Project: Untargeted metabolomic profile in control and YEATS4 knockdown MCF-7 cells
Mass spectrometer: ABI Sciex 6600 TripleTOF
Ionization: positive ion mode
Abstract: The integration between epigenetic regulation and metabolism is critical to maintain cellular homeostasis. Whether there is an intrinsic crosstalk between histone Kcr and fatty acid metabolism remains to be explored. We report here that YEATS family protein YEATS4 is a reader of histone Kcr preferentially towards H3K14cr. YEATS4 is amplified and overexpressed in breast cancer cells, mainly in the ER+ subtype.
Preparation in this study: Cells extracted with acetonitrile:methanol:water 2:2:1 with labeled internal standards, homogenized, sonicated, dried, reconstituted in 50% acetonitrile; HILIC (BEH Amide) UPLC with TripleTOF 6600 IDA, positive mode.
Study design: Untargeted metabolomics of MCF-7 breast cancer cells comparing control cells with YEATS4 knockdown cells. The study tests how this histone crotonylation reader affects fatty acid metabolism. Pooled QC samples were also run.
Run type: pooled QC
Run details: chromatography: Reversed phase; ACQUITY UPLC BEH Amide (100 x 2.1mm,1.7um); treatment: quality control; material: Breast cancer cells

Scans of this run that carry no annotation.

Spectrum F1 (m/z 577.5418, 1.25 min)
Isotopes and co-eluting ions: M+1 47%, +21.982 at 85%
577.5400[100]
136.0654[11]
265.2657[8]
81.0718[7]
109.1021[6]
239.2460[4]
83.0885[4]
95.0932[4]
123.1202[4]
67.0553[3]
69.0715[3]
85.1016[3]
111.1180[3]
149.1371[3]
57.0734[2]
71.0891[2]
97.1032[2]
99.1244[2]
121.1044[2]
135.1244[2]
237.2265[2]
113.1344[2]
137.1396[2]
153.1663[2]
165.1695[2]
179.1871[2]
183.2128[2]
184.0793[2]

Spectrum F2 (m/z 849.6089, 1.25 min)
184.0812[100]
577.5502[51]
831.5947[23]
732.5940[17]
832.6123[17]
185.0722[11]
235.8410[11]
244.1554[11]
285.8524[11]
457.7830[11]
471.3164[11]
708.6237[11]
721.8007[11]
785.5429[11]
814.5801[11]
847.0419[11]
279.8208[6]
281.8250[6]
290.9383[6]
296.0690[6]
301.1373[6]
302.2235[6]
314.1169[6]
323.2791[6]
328.1208[6]
330.1580[6]
334.2847[6]
339.7672[6]

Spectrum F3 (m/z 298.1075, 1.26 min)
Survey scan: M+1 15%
136.0653[100]
61.0122[5]

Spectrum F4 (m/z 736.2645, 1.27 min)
595.4960[100]
184.0791[28]
185.0815[11]
186.0828[8]
311.2686[7]

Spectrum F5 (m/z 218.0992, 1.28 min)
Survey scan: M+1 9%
145.0804[100]
147.0608[24]
157.0783[13]
118.0676[10]
130.0691[6]
88.0805[5]
173.0771[5]
70.0690[4]
128.0558[4]
146.0689[4]

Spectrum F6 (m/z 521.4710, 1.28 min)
57.0702[100]
95.0877[100]
211.2102[100]
65.0599[66]
123.1233[66]
135.1244[66]
232.1541[66]
356.1559[66]
417.0096[66]
486.4780[66]
487.3060[66]
507.2874[66]
137.0606[34]
140.9744[34]
145.0821[34]
148.9467[34]
151.1519[34]
160.2060[34]
164.0587[34]
169.8622[34]
170.0454[34]
177.2229[34]
178.9276[34]
180.1082[34]
182.9313[34]
184.7931[34]
186.1252[34]
191.9235[34]

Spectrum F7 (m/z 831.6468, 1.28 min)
184.0793[100]
733.5870[20]
787.6357[20]
813.6297[20]
185.0874[15]
717.5253[15]
772.5200[15]
801.6360[15]
74.1004[10]
86.1014[10]
143.0831[10]
200.0268[10]
225.7936[10]
321.7773[10]
350.2265[10]
355.0799[10]
368.8465[10]
528.5972[10]
535.0857[10]
537.3931[10]
537.8264[10]
647.5064[10]
648.5331[10]
662.4396[10]
677.5870[10]
730.5679[10]
814.5881[10]
416.7141[5]

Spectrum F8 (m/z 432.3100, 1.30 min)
89.0620[100]
133.0886[74]
45.0354[20]
177.1202[13]
87.0457[10]
415.2701[7]
57.0862[5]
131.0762[5]
221.1468[5]
391.3004[5]

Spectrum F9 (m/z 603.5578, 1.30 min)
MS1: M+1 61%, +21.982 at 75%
603.5599[100]
265.2638[14]
83.0912[6]
81.0693[5]
97.1019[5]
247.2507[5]
95.0878[3]
109.1023[3]
121.1046[3]
123.1203[3]
135.1181[3]
67.0565[2]
77.0423[2]
113.0987[2]
163.1583[2]
321.2990[2]
339.3015[2]
137.1431[1]
141.1265[1]
145.0095[1]
149.1408[1]
151.1573[1]
165.1715[1]
167.1497[1]
177.1296[1]
231.9275[1]
237.9763[1]
239.2463[1]

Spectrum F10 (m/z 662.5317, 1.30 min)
521.4780[100]
184.0777[46]
603.5633[24]
44.0478[6]
247.2552[6]
265.2684[6]
286.8683[6]
323.3528[6]
326.0625[6]
46.0159[3]
48.9596[3]
49.9191[3]
85.0978[3]
111.1196[3]
116.9390[3]
125.1355[3]
147.0202[3]
150.1981[3]
153.1874[3]
177.1277[3]
183.7994[3]
207.9168[3]
211.2065[3]
213.1574[3]
222.8198[3]
292.2010[3]
297.9707[3]
300.3602[3]

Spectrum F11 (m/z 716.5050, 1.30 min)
575.5296[100]
184.0796[36]

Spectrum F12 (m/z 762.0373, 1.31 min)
184.0796[100]
185.0820[14]
621.5140[10]
186.0852[5]
575.5228[4]
